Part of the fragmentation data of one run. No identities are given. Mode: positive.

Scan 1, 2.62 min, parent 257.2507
257.2518 = 1000; 255.2694 = 99; 255.1128 = 138; 240.2413 = 102; 238.2260 = 97; 237.2169 = 70; 237.1924 = 77; 234.2146 = 56; 219.2162 = 113; 164.9608 = 113; 149.0286 = 129; 107.0900 = 111; 105.0739 = 115; 103.0750 = 108; 85.8930 = 90

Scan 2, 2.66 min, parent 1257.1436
1023.7648 = 93; 996.0191 = 100; 967.1074 = 80; 965.7283 = 67; 951.0865 = 73; 950.0873 = 87; 949.0972 = 93; 948.1125 = 85; 948.0552 = 80; 947.0938 = 82; 909.0554 = 84; 869.1436 = 75; 866.8754 = 95; 732.9089 = 93; 662.0230 = 71; 660.0334 = 69; 659.0521 = 113; 648.0424 = 102; 644.0933 = 98; 644.0303 = 67; 643.0565 = 109; 642.0464 = 367; 641.7579 = 69; 641.0437 = 1000; 640.0718 = 82; 639.0640 = 96; 627.0024 = 96; 625.0115 = 78; 565.2798 = 96; 561.0735 = 95; 500.8785 = 89; 497.1812 = 96; 416.0612 = 105; 331.0321 = 120; 310.0445 = 84; 197.0594 = 100

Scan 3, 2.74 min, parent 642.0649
642.0654 = 107; 639.0417 = 83; 626.0165 = 42; 598.8724 = 41; 586.5710 = 42; 541.0593 = 77; 518.0617 = 50; 409.0750 = 84; 353.0612 = 53; 351.0605 = 47; 350.0509 = 110; 349.0394 = 197; 335.0414 = 62; 334.0287 = 86; 333.8227 = 48; 333.0310 = 208; 332.7187 = 41; 332.0285 = 435; 331.2145 = 38; 331.1638 = 36; 331.0300 = 1000; 319.3501 = 69; 211.0439 = 74; 154.9808 = 77; 78.8868 = 89

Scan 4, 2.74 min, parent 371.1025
369.0227 = 88; 357.0683 = 97; 355.0800 = 95; 350.0549 = 94; 349.0358 = 52; 333.7100 = 46; 332.0260 = 103; 331.9064 = 28; 331.0291 = 165; 313.0606 = 73; 312.0479 = 64; 311.0447 = 354; 310.0486 = 844; 309.1618 = 25; 309.0465 = 1000; 299.3016 = 37; 299.2740 = 65; 288.0015 = 74; 278.0688 = 74; 247.0382 = 86; 235.0007 = 60; 233.0106 = 188; 232.0016 = 101; 231.0803 = 33; 231.0010 = 265; 217.9280 = 28; 216.0731 = 57; 200.9347 = 61; 186.0014 = 82; 163.8334 = 70; 135.0094 = 101; 133.0321 = 52; 80.9711 = 77

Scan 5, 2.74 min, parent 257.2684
255.2789 = 720; 255.2503 = 653; 255.1645 = 867; 255.1264 = 693; 244.1669 = 547; 237.2248 = 827; 203.1459 = 693; 201.1886 = 1000; 199.1369 = 533; 191.1094 = 560; 173.1596 = 867; 153.1241 = 800; 143.1073 = 600; 141.1342 = 827; 127.0773 = 307; 125.1027 = 693; 121.1078 = 707; 93.0705 = 893

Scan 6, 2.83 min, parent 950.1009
870.1116 = 52; 823.6809 = 48; 660.0590 = 48; 659.0543 = 88; 654.9709 = 60; 647.2121 = 52; 645.2399 = 52; 644.0428 = 51; 642.0478 = 101; 641.0475 = 141; 640.0827 = 71; 640.0652 = 73; 639.1149 = 68; 639.0721 = 206; 631.0137 = 55; 627.0151 = 67; 577.1133 = 77; 559.1244 = 67; 506.1056 = 51; 501.9655 = 50; 481.1010 = 62; 383.0304 = 66; 353.1958 = 70; 351.9893 = 73; 349.0391 = 139; 333.8263 = 71; 333.7718 = 46; 333.0299 = 187; 332.0348 = 306; 331.1928 = 88; 331.0293 = 1000; 204.9874 = 88; 191.0956 = 51; 164.0780 = 78; 148.9849 = 81; 105.0363 = 82

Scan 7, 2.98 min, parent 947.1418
869.1202 = 31; 660.0743 = 29; 657.0651 = 33; 645.2297 = 25; 643.0638 = 44; 642.0455 = 37; 641.1666 = 38; 641.0434 = 131; 640.0801 = 78; 639.0591 = 229; 636.7684 = 31; 579.0456 = 33; 561.0859 = 26; 548.0598 = 25; 523.6459 = 35; 499.1704 = 25; 444.0313 = 39; 352.2356 = 25; 351.0514 = 35; 350.0363 = 68; 349.0406 = 43; 335.1506 = 40; 334.0154 = 25; 333.0281 = 38; 332.0315 = 179; 331.0290 = 1000; 313.9271 = 30; 309.0505 = 43; 307.1823 = 35; 282.9699 = 33; 265.8559 = 46; 234.0533 = 35; 232.8618 = 42; 175.0389 = 34; 116.0735 = 37; 105.0413 = 42

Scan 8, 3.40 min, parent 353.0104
353.0116 = 1000; 351.1947 = 153; 351.1463 = 112; 345.2664 = 158; 339.2346 = 92; 333.1797 = 109; 313.1979 = 92; 310.7349 = 183; 310.1110 = 125; 309.2289 = 142; 295.1449 = 160; 291.1633 = 102; 285.2802 = 155; 232.0035 = 122; 230.0714 = 115; 183.0828 = 69; 181.1259 = 155; 137.1010 = 137

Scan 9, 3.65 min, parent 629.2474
629.2505 = 1000; 626.8646 = 219; 626.4000 = 171; 626.3401 = 118; 613.2754 = 106; 611.4982 = 154; 610.6229 = 118; 610.4902 = 112; 604.0047 = 120; 587.4993 = 154; 564.2823 = 185; 509.0950 = 160; 487.5365 = 146; 386.0013 = 134; 384.0183 = 109; 383.0144 = 104; 372.2397 = 134; 372.1361 = 120; 371.1083 = 165; 369.0266 = 123; 367.9879 = 112; 365.0059 = 193; 347.9997 = 157; 346.9968 = 331; 339.1466 = 123; 324.1601 = 115; 322.2539 = 143; 321.2433 = 182; 321.1942 = 101; 320.2274 = 157; 319.2258 = 143; 309.0480 = 386; 295.2270 = 140; 283.2678 = 120; 266.1154 = 120; 233.9042 = 115

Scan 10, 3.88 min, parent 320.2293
318.2312 = 711; 318.1745 = 408; 316.7850 = 461; 303.3036 = 474; 303.1339 = 750; 300.2074 = 250; 286.1814 = 776; 280.0328 = 790; 277.1739 = 290; 277.0944 = 790; 271.1954 = 697; 258.1858 = 671; 248.1776 = 935; 238.0663 = 750; 197.1236 = 671; 184.9746 = 553; 151.1122 = 1000; 144.0321 = 711

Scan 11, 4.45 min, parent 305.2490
305.2498 = 598; 303.2332 = 310; 303.1983 = 161; 286.0838 = 153; 285.0182 = 177; 283.1640 = 217; 272.2217 = 161; 271.1004 = 182; 269.1714 = 167; 265.1557 = 169; 260.0495 = 167; 259.0016 = 220; 250.0961 = 156; 249.0402 = 153; 247.1289 = 198; 241.1247 = 167; 230.9991 = 1000; 229.1460 = 172; 228.1833 = 196; 209.1207 = 167; 209.0827 = 204; 209.0488 = 169; 200.1853 = 175; 169.0845 = 182; 161.1177 = 156; 155.1104 = 164; 155.0378 = 196; 153.1290 = 175; 135.0098 = 172; 134.0021 = 159; 123.0861 = 182; 121.0290 = 161; 111.1189 = 151; 111.0790 = 167; 107.0139 = 153

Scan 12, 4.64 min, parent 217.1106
217.1088 = 1000; 215.2580 = 85; 215.0508 = 94; 199.0695 = 106; 181.9836 = 100; 178.1158 = 154; 175.0705 = 85; 153.9375 = 108; 147.0849 = 38

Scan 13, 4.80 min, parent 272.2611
272.2634 = 1000; 270.2582 = 44; 254.2596 = 44; 253.1823 = 48; 240.1087 = 48; 237.1917 = 68; 231.9944 = 44; 230.2345 = 42; 229.2171 = 58; 229.0647 = 44; 229.0054 = 45; 220.1745 = 50; 215.0771 = 51; 214.1271 = 45; 213.1542 = 44; 212.9730 = 42; 212.0913 = 48; 203.1374 = 48; 201.0109 = 41; 195.0766 = 44; 191.1844 = 59; 188.9704 = 45; 186.9984 = 42; 180.1873 = 49; 176.9787 = 43; 160.9902 = 47; 159.1166 = 41; 158.9660 = 44; 157.0257 = 42; 131.0912 = 44; 128.9522 = 44; 123.1192 = 42; 111.0853 = 76; 109.1030 = 44; 100.0767 = 43; 76.9412 = 41

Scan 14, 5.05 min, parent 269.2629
269.2628 = 1000; 267.2645 = 30; 267.1624 = 54; 253.2171 = 36; 253.1035 = 37; 251.1385 = 58; 249.2505 = 23; 249.2238 = 33; 248.0053 = 22; 245.0536 = 39; 237.0882 = 21; 235.2081 = 26; 233.2301 = 23; 229.0757 = 35; 229.0387 = 40; 229.0014 = 22; 226.2571 = 64; 218.9865 = 21; 209.2250 = 23; 191.2029 = 21; 189.1680 = 22; 187.1481 = 32; 179.0889 = 22; 169.1233 = 30; 157.0157 = 22; 154.9734 = 20; 148.1363 = 22; 139.1506 = 21; 129.1013 = 20; 125.1346 = 35; 123.1195 = 21; 119.0869 = 21; 117.1347 = 22; 115.9686 = 30; 111.1180 = 53; 109.0650 = 20

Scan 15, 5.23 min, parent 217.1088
217.1089 = 1000; 215.1296 = 94; 215.0625 = 62; 205.0899 = 124; 203.0212 = 65; 197.9988 = 84; 197.0594 = 37; 194.9761 = 75; 174.0061 = 75; 171.0925 = 134; 165.0886 = 126; 157.1254 = 87; 156.9011 = 65; 139.1044 = 69; 129.1285 = 56; 123.1192 = 100

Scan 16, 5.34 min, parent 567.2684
567.2699 = 1000; 565.2678 = 243; 563.5595 = 78; 362.0997 = 78; 341.1818 = 239; 339.1885 = 399; 324.0265 = 82; 322.0326 = 124; 321.0292 = 132; 319.0302 = 122; 317.0005 = 164; 311.0049 = 80; 303.0228 = 106; 301.0198 = 133; 289.0065 = 209; 273.0034 = 120; 270.9880 = 106; 263.0100 = 81; 261.0147 = 158; 259.0129 = 153; 254.2343 = 90; 246.9881 = 86; 233.0106 = 140; 232.0044 = 128; 203.0212 = 132; 198.9629 = 112; 198.0674 = 169; 187.0105 = 80; 185.9987 = 132; 170.9989 = 77; 170.0118 = 81; 161.1354 = 81; 154.9671 = 89; 153.0263 = 87; 145.9700 = 88; 131.0029 = 80

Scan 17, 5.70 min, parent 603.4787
603.4756 = 158; 601.3968 = 107; 588.7749 = 181; 582.2621 = 173; 521.1452 = 94; 518.9133 = 127; 500.8563 = 201; 413.2054 = 142; 357.2415 = 137; 357.1999 = 125; 342.2309 = 74; 341.2225 = 181; 340.2319 = 453; 339.2281 = 1000; 334.1462 = 115; 322.2126 = 165; 322.1754 = 125; 321.2156 = 639; 321.1229 = 150; 317.2065 = 94; 297.1750 = 150; 282.0203 = 97; 272.9147 = 71; 271.1626 = 135; 258.0995 = 122; 219.1367 = 150; 214.1154 = 142; 211.1104 = 127; 199.0274 = 104; 198.0491 = 140; 181.0482 = 120; 147.0294 = 112; 141.0279 = 188; 112.9930 = 173; 111.0455 = 107; 91.8634 = 150

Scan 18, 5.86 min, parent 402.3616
402.3602 = 1000; 378.0191 = 139; 369.1718 = 99; 360.3159 = 67; 348.1147 = 160; 347.1170 = 123; 339.2228 = 195; 330.1003 = 152; 286.1309 = 187; 283.2679 = 555; 255.1422 = 187; 251.1353 = 77; 221.1554 = 144; 207.0374 = 197; 171.0327 = 117; 115.0535 = 152

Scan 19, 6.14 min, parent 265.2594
265.2584 = 1000; 263.2411 = 170; 263.2011 = 111; 263.1729 = 130; 263.1288 = 115; 259.8891 = 94; 250.7666 = 172; 248.2528 = 126; 247.2441 = 259; 247.1382 = 117; 245.2249 = 154; 243.1112 = 107; 234.0350 = 113; 227.2497 = 115; 227.0968 = 94; 227.0009 = 91; 222.0854 = 122; 202.1406 = 87; 192.1834 = 113; 187.0038 = 122; 182.9321 = 154; 166.1638 = 104; 152.9444 = 94; 149.1355 = 148; 123.1238 = 133; 105.0495 = 133; 95.0848 = 117; 83.1008 = 100

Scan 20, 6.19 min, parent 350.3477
350.3464 = 1000; 348.2892 = 109; 339.2236 = 90; 335.2126 = 92; 313.2085 = 143; 311.0646 = 56; 294.2878 = 131; 255.9468 = 61; 253.2804 = 160; 251.1669 = 121; 208.0462 = 85; 140.9854 = 169

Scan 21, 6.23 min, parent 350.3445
350.3475 = 1000; 348.7869 = 55; 348.3820 = 63; 348.2802 = 80; 348.2523 = 189; 341.8888 = 87; 340.2209 = 201; 339.2932 = 99; 337.8802 = 65; 336.1930 = 56; 333.3177 = 78; 325.8888 = 51; 322.2182 = 77; 321.3225 = 82; 317.1073 = 102; 309.0050 = 104; 308.1070 = 99; 302.2544 = 283; 301.1387 = 96; 299.1226 = 78; 294.2878 = 70; 286.9121 = 87; 255.0152 = 96; 252.1009 = 113; 249.1783 = 90; 225.1166 = 85; 217.0127 = 92; 205.0614 = 75; 201.1463 = 94; 176.0352 = 121; 146.9692 = 73; 137.1336 = 94; 137.1056 = 80

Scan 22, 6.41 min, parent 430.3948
430.3986 = 1000; 427.7018 = 96; 425.0524 = 86; 420.1328 = 184; 411.1900 = 103; 397.7202 = 132; 382.2117 = 144; 371.1773 = 122; 367.9802 = 60; 366.1774 = 132; 348.9801 = 129; 346.9948 = 65; 331.2217 = 110; 329.7462 = 69; 325.3360 = 132; 324.3321 = 108; 312.3050 = 148; 311.2921 = 153; 310.0970 = 117; 307.8730 = 127; 301.0938 = 108; 291.2244 = 84; 273.2040 = 105; 272.9410 = 81; 269.9846 = 184; 254.9230 = 86; 213.0049 = 127; 180.9171 = 96; 134.1196 = 105; 112.9529 = 124

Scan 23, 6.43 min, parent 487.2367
487.2369 = 1000; 485.3614 = 96; 485.2905 = 88; 485.2551 = 98; 485.1167 = 351; 483.9633 = 104; 465.2509 = 82; 464.7318 = 77; 462.2307 = 77; 446.0373 = 90; 445.7852 = 96; 445.1177 = 76; 443.3609 = 92; 426.0108 = 84; 421.1723 = 77; 407.3347 = 90; 402.1799 = 100; 399.2013 = 77; 397.9265 = 90; 392.9619 = 85; 382.9790 = 82; 376.6974 = 109; 365.1580 = 85; 345.1001 = 92; 340.2136 = 88; 339.2328 = 85; 321.2191 = 106; 305.2364 = 77; 298.2597 = 79; 298.1807 = 111; 294.1137 = 80; 247.2102 = 80; 233.0136 = 77; 208.1065 = 87; 207.0603 = 95; 199.1762 = 104

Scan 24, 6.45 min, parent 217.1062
217.1088 = 1000; 198.1163 = 103; 194.0716 = 70; 191.9133 = 36; 190.0082 = 60; 182.1661 = 70; 182.0578 = 185; 177.0872 = 29; 173.0889 = 87; 173.0570 = 107; 164.0576 = 77; 158.0794 = 66; 155.0502 = 182; 153.9375 = 89; 149.0651 = 86; 135.9272 = 67; 133.0986 = 50; 123.0133 = 70; 106.0448 = 87; 105.1372 = 40

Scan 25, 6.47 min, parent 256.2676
254.2374 = 783; 245.0723 = 811; 241.0560 = 826; 222.0262 = 985; 218.2042 = 870; 217.8898 = 884; 216.2105 = 638; 215.8947 = 840; 209.1236 = 811; 199.1116 = 783; 197.9652 = 739; 194.8872 = 551; 187.1100 = 826; 185.1423 = 681; 165.1320 = 913; 158.1069 = 870; 157.1055 = 971; 149.0043 = 594; 131.0844 = 797; 115.9686 = 956; 105.9833 = 1000; 101.0172 = 652; 86.9396 = 884

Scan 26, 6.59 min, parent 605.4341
605.4323 = 1000; 603.4758 = 268; 602.8906 = 89; 597.2864 = 84; 587.2072 = 148; 563.2479 = 107; 533.4008 = 138; 519.3756 = 145; 517.2560 = 84; 447.2439 = 184; 401.1672 = 115; 384.3342 = 130; 361.2303 = 122; 357.2394 = 138; 350.2634 = 133; 343.1995 = 133; 341.2233 = 117; 340.2248 = 171; 339.3005 = 145; 339.2258 = 630; 323.2439 = 138; 322.3325 = 117; 322.2202 = 490; 321.2144 = 752; 321.0231 = 84; 297.2402 = 151; 277.1805 = 105; 267.3240 = 107; 227.0938 = 84; 218.7776 = 125; 189.0497 = 148; 187.7827 = 87; 181.0536 = 173; 173.0470 = 89; 115.0087 = 153; 112.9930 = 94

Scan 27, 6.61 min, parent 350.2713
350.2722 = 1000; 348.3375 = 56; 345.6694 = 60; 321.2085 = 59; 309.2053 = 119; 305.2640 = 156; 304.2669 = 308; 254.7579 = 38; 235.0739 = 91; 207.0661 = 84; 193.9192 = 85; 176.9972 = 90; 154.1721 = 57; 132.9954 = 84; 107.0900 = 106; 99.0218 = 88

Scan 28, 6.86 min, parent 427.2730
427.2750 = 1000; 425.2944 = 129; 425.2165 = 116; 425.1754 = 132; 424.2817 = 79; 402.0283 = 100; 386.2788 = 135; 384.1938 = 61; 336.3280 = 92; 321.2869 = 169; 299.1708 = 119; 280.0660 = 148; 272.9410 = 77; 243.1298 = 116; 184.1881 = 53; 184.0963 = 153; 137.9898 = 164

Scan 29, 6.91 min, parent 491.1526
491.1516 = 1000; 488.3582 = 51; 485.9828 = 47; 460.2142 = 59; 453.3987 = 66; 452.1585 = 57; 449.1180 = 61; 443.1933 = 88; 410.1661 = 79; 406.1752 = 57; 405.9908 = 93; 405.1735 = 59; 384.1704 = 72; 382.2505 = 79; 360.1687 = 55; 349.2589 = 42; 349.1213 = 71; 339.2309 = 68; 316.1480 = 66; 313.2191 = 68; 309.1974 = 76; 291.2346 = 65; 283.9981 = 62; 278.8290 = 59; 273.0265 = 65; 263.0687 = 71; 241.9370 = 57; 229.0767 = 86; 211.0770 = 88; 185.0530 = 65; 183.0748 = 71; 160.9562 = 74; 116.9905 = 83

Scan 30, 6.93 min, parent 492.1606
490.4927 = 674; 490.4247 = 544; 489.8189 = 544; 489.7748 = 631; 489.4535 = 533; 489.3259 = 489; 488.2088 = 522; 478.2734 = 609; 476.8301 = 489; 475.4497 = 609; 473.4046 = 565; 470.0432 = 816; 468.2981 = 587; 452.2769 = 554; 451.3720 = 478; 451.1649 = 554; 449.0252 = 729; 415.2379 = 478; 383.1924 = 565; 354.9963 = 478; 353.7531 = 805; 323.2582 = 696; 323.2260 = 641; 273.1021 = 544; 271.2019 = 544; 264.0717 = 1000; 263.0665 = 641; 247.8173 = 609; 237.1066 = 565; 236.7575 = 478; 218.9747 = 761; 201.0729 = 522; 192.0125 = 598; 79.9433 = 554

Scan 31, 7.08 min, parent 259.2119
257.2700 = 1000; 242.1104 = 322; 235.8951 = 650; 234.9062 = 357; 233.9011 = 400; 230.8686 = 421; 219.8676 = 364; 217.9000 = 436; 216.1754 = 529; 215.8916 = 343; 208.1093 = 357; 205.0813 = 307; 195.1761 = 371; 189.1290 = 393; 185.9281 = 379; 175.1152 = 421; 173.0863 = 236; 161.0319 = 514; 149.0481 = 257; 148.9922 = 279; 146.9788 = 329; 140.1669 = 257; 135.8553 = 157; 121.0137 = 322; 118.9827 = 279; 118.9632 = 350; 117.0917 = 364

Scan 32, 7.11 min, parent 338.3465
338.3435 = 1000; 336.2660 = 64; 336.2149 = 128; 324.7693 = 102; 322.3264 = 239; 321.3193 = 258; 311.1734 = 123; 304.3140 = 154; 304.1357 = 159; 303.3142 = 114; 292.7949 = 126; 283.1697 = 341; 280.3091 = 116; 271.1528 = 156; 268.2713 = 159; 258.9247 = 142; 256.0932 = 107; 255.1867 = 159; 254.2533 = 95; 226.2163 = 137; 212.2072 = 100; 203.1828 = 59; 198.1976 = 149; 195.1817 = 145; 179.0835 = 55; 178.9984 = 145; 169.0146 = 118; 153.0429 = 107; 148.9412 = 62; 134.9572 = 135; 128.9906 = 100; 127.1289 = 109; 113.8680 = 109; 105.0372 = 107

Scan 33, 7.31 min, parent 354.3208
354.3235 = 1000; 352.3533 = 59; 352.3269 = 54; 349.3197 = 101; 339.3423 = 57; 339.2236 = 59; 338.3431 = 232; 337.3320 = 57; 336.9193 = 51; 336.3340 = 58; 335.3000 = 59; 334.2990 = 58; 332.3101 = 89; 331.3092 = 171; 322.2754 = 49; 317.8091 = 55; 315.0772 = 55; 313.2961 = 99; 311.3259 = 104; 311.2471 = 74; 310.3136 = 178; 302.2133 = 62; 298.2253 = 55; 292.8460 = 51; 289.9392 = 49; 289.1201 = 59; 277.6908 = 63; 266.3167 = 75; 241.2537 = 67; 227.1718 = 49; 218.1718 = 49; 189.1728 = 58; 152.8608 = 51; 135.0912 = 68; 127.0930 = 62; 95.0907 = 59

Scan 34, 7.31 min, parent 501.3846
501.3825 = 1000; 499.3748 = 73; 499.3215 = 117; 499.2859 = 140; 499.2193 = 106; 486.8867 = 101; 480.1590 = 70; 441.1478 = 134; 440.2291 = 165; 439.1520 = 162; 438.3528 = 137; 433.2490 = 154; 422.1536 = 145; 397.2759 = 137; 384.6657 = 89; 384.4005 = 89; 383.7260 = 67; 377.8876 = 81; 371.3575 = 173; 368.2512 = 89; 336.1930 = 154; 336.0289 = 134; 320.9625 = 215; 319.2328 = 117; 283.2711 = 156; 273.1185 = 112; 270.9989 = 109; 248.2497 = 103; 240.2475 = 115; 236.9534 = 142; 216.9131 = 176; 211.0641 = 126; 204.0230 = 176; 171.1394 = 131; 140.8956 = 103; 111.9824 = 173

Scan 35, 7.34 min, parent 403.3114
384.3576 = 78; 380.1183 = 47; 360.3159 = 142; 347.0133 = 122; 339.2236 = 102; 330.9684 = 100; 303.8027 = 124; 235.9837 = 89; 226.9709 = 122; 215.1678 = 153; 172.1483 = 144; 171.9862 = 144; 171.1420 = 1000; 171.0327 = 55; 136.9566 = 117; 128.9906 = 113; 103.9798 = 142; 101.0619 = 297; 95.0887 = 122

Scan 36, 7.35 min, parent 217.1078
217.1092 = 1000; 215.1296 = 70; 215.0946 = 92; 192.9177 = 108; 169.0508 = 73; 156.8886 = 91; 156.0674 = 110; 133.9307 = 89

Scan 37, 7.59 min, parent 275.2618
273.2665 = 287; 273.1908 = 278; 273.1481 = 343; 264.7057 = 222; 261.2378 = 319; 259.8955 = 125; 259.7865 = 120; 258.2556 = 468; 258.0260 = 111; 257.3203 = 93; 257.2525 = 1000; 255.8545 = 231; 235.1654 = 213; 234.1537 = 227; 233.0986 = 204; 232.8648 = 245; 221.1555 = 301; 214.8875 = 282; 214.0718 = 278; 190.9169 = 292; 171.0145 = 222; 143.9820 = 250; 135.0404 = 296; 127.8297 = 88; 123.1148 = 269; 116.0864 = 162

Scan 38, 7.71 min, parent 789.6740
760.1386 = 25; 448.9367 = 22; 410.0090 = 26; 409.3253 = 20; 408.3344 = 49; 407.3367 = 210; 407.2785 = 20; 406.3339 = 1000; 360.3295 = 123; 314.0752 = 22; 304.0594 = 23; 287.2694 = 22

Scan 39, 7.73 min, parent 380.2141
378.2318 = 191; 360.2065 = 147; 357.1886 = 117; 344.8636 = 131; 343.1811 = 134; 342.1868 = 153; 341.9697 = 136; 341.1855 = 169; 339.1890 = 278; 338.3471 = 1000; 321.3166 = 267; 317.1640 = 117; 297.1682 = 180; 287.0469 = 112; 253.2583 = 166; 241.0776 = 112; 231.0530 = 139; 213.0455 = 161; 210.2038 = 226; 198.1836 = 153; 195.0733 = 114; 168.9862 = 117; 167.0343 = 158; 165.9946 = 158; 163.0095 = 183; 160.1043 = 120; 154.9734 = 169; 153.0010 = 199; 151.0169 = 139; 147.0439 = 98; 133.0000 = 166; 124.0347 = 185; 114.9873 = 166; 114.0868 = 136; 112.9951 = 142; 110.9721 = 158

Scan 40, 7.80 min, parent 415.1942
415.1948 = 1000; 413.3752 = 83; 413.2620 = 73; 413.2298 = 67; 378.2899 = 71; 370.3691 = 134; 366.1660 = 92; 341.1903 = 57; 325.8888 = 130; 300.1522 = 122; 280.9790 = 83; 279.1912 = 102; 237.1188 = 102; 181.0884 = 114; 123.0883 = 114

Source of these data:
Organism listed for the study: Homo sapiens
Instrument: maXis
Title: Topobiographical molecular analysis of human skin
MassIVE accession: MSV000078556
